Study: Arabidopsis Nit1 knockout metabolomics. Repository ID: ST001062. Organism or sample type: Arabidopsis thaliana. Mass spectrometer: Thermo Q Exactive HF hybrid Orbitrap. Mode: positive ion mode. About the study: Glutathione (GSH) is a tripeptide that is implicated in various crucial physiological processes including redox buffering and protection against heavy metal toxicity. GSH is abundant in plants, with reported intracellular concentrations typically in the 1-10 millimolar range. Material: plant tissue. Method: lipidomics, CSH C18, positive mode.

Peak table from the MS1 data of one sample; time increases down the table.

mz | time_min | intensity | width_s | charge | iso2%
559.289 | 0.45 | 3.7e6 | 2 | 1 | -
207.138 | 0.45 | 3.7e6 | 2 | 1 | -
464.213 | 0.45 | 2.8e6 | 2 | 1 | -
335.160 | 0.45 | 2.6e6 | 2 | 1 | -
221.092 | 0.45 | 2.3e6 | 2 | 1 | -
404.228 | 0.45 | 2.0e6 | 2 | - | -
146.060 | 0.45 | 1.6e6 | 2 | 1 | -
517.204 | 0.45 | 1.6e6 | 2 | 1 | -
188.111 | 0.45 | 1.6e6 | 2 | - | -
610.214 | 0.45 | 1.5e6 | 2 | 1 | -
432.260 | 0.45 | 1.2e6 | 2 | 1 | -
302.160 | 0.45 | 1.2e6 | 2 | - | -
561.306 | 0.45 | 1.1e6 | 2 | - | -
191.143 | 0.45 | 1.1e6 | 2 | - | -
504.281 | 0.45 | 1.1e6 | 2 | - | -
371.147 | 0.45 | 1.1e6 | 2 | - | -
387.202 | 0.45 | 1.0e6 | 2 | - | -
209.118 | 0.45 | 1.0e6 | 2 | - | -
225.149 | 0.45 | 8.9e5 | 2 | - | -
209.154 | 0.45 | 8.6e5 | 2 | - | -
439.137 | 0.45 | 8.1e5 | 3 | - | -
191.082 | 0.45 | 7.8e5 | 3 | - | -
404.192 | 0.45 | 7.5e5 | 2 | - | -
371.207 | 0.45 | 7.4e5 | 2 | - | -
133.101 | 0.45 | 7.1e5 | 2 | - | -
503.322 | 0.45 | 6.9e5 | 2 | - | -
416.264 | 0.45 | 6.8e5 | 2 | - | -
298.097 | 0.45 | 6.6e5 | 2 | - | -
182.081 | 0.45 | 6.5e5 | 2 | - | -
542.237 | 0.45 | 6.5e5 | 2 | - | -
406.208 | 0.45 | 6.2e5 | 2 | - | -
365.171 | 0.45 | 5.9e5 | 2 | - | -
180.102 | 0.45 | 5.8e5 | 2 | - | -
575.285 | 0.45 | 5.2e5 | 2 | - | -
237.112 | 0.45 | 5.2e5 | 2 | - | -
323.258 | 0.45 | 5.2e5 | 2 | - | -
189.128 | 0.45 | 5.2e5 | 2 | - | -
557.273 | 0.45 | 5.1e5 | 2 | - | -
213.091 | 0.45 | 4.9e5 | 2 | - | -
164.071 | 0.45 | 4.9e5 | 2 | - | -
137.096 | 0.45 | 4.8e5 | 2 | - | -
568.325 | 0.45 | 4.6e5 | 2 | - | -
333.132 | 0.45 | 4.5e5 | 2 | - | -
427.174 | 0.45 | 4.4e5 | 2 | - | -
306.097 | 0.45 | 4.4e5 | 3 | - | -
321.145 | 0.45 | 4.4e5 | 2 | - | -
298.186 | 0.45 | 4.3e5 | 2 | - | -
192.066 | 0.45 | 4.3e5 | 3 | - | -
566.310 | 0.45 | 4.2e5 | 2 | - | -
593.186 | 0.45 | 4.0e5 | 3 | - | -
577.183 | 0.45 | 4.0e5 | 2 | - | -
418.208 | 0.45 | 3.8e5 | 2 | - | -
203.139 | 0.45 | 3.7e5 | 2 | - | -
170.118 | 0.45 | 3.7e5 | 2 | - | -
145.076 | 0.45 | 3.5e5 | 2 | - | -
326.218 | 0.45 | 3.5e5 | 2 | - | -
350.218 | 0.45 | 3.5e5 | 3 | - | -
299.089 | 0.45 | 3.4e5 | 2 | - | -
133.076 | 0.46 | 2.8e6 | 2 | 1 | -
409.184 | 0.46 | 1.9e6 | 2 | 1 | -
164.020 | 0.46 | 1.7e6 | 2 | - | -
235.181 | 0.46 | 1.5e6 | 2 | - | -
374.064 | 0.46 | 1.1e6 | 3 | - | -
543.315 | 0.46 | 1.1e6 | 2 | - | -
239.092 | 0.46 | 1.1e6 | 2 | - | -
172.133 | 0.46 | 9.0e5 | 2 | - | -
638.245 | 0.46 | 8.5e5 | 2 | - | -
538.133 | 0.46 | 7.8e5 | 2 | 1 | -
336.108 | 0.46 | 7.1e5 | 2 | - | -
808.304 | 0.46 | 6.9e5 | 2 | - | -
231.123 | 0.46 | 6.8e5 | 3 | - | -
285.110 | 0.46 | 6.4e5 | 2 | - | -
229.144 | 0.46 | 5.9e5 | 2 | - | -
323.124 | 0.46 | 5.8e5 | 2 | - | -
223.133 | 0.46 | 5.8e5 | 3 | - | -
183.102 | 0.46 | 5.7e5 | 2 | - | -
351.155 | 0.46 | 5.5e5 | 2 | - | -
305.248 | 0.46 | 4.7e5 | 2 | - | -
272.149 | 0.46 | 4.5e5 | 3 | - | -
151.112 | 0.46 | 4.3e5 | 3 | - | -
413.231 | 0.46 | 4.0e5 | 2 | - | -
169.122 | 0.46 | 4.0e5 | 2 | - | -
358.149 | 0.46 | 3.9e5 | 2 | - | -
223.060 | 0.46 | 3.8e5 | 2 | - | -
316.212 | 0.46 | 3.7e5 | 2 | - | -
149.096 | 0.46 | 3.7e5 | 2 | - | -
541.278 | 0.46 | 3.6e5 | 2 | - | -
415.245 | 0.46 | 3.5e5 | 2 | - | -
138.128 | 0.46 | 3.4e5 | 3 | - | -
353.135 | 0.46 | 3.2e5 | 2 | - | -
225.112 | 0.46 | 3.2e5 | 2 | - | -
223.094 | 0.47 | 2.9e6 | 2 | - | -
258.134 | 0.47 | 2.8e6 | 2 | 1 | -
286.165 | 0.47 | 2.0e6 | 2 | 1 | -
279.063 | 0.47 | 1.5e6 | 2 | - | -
236.168 | 0.47 | 1.0e6 | 3 | - | -
179.035 | 0.47 | 8.1e5 | 2 | - | -
167.107 | 0.47 | 6.9e5 | 3 | - | -
215.992 | 0.47 | 5.8e5 | 2 | - | -
381.166 | 0.47 | 5.4e5 | 2 | - | -
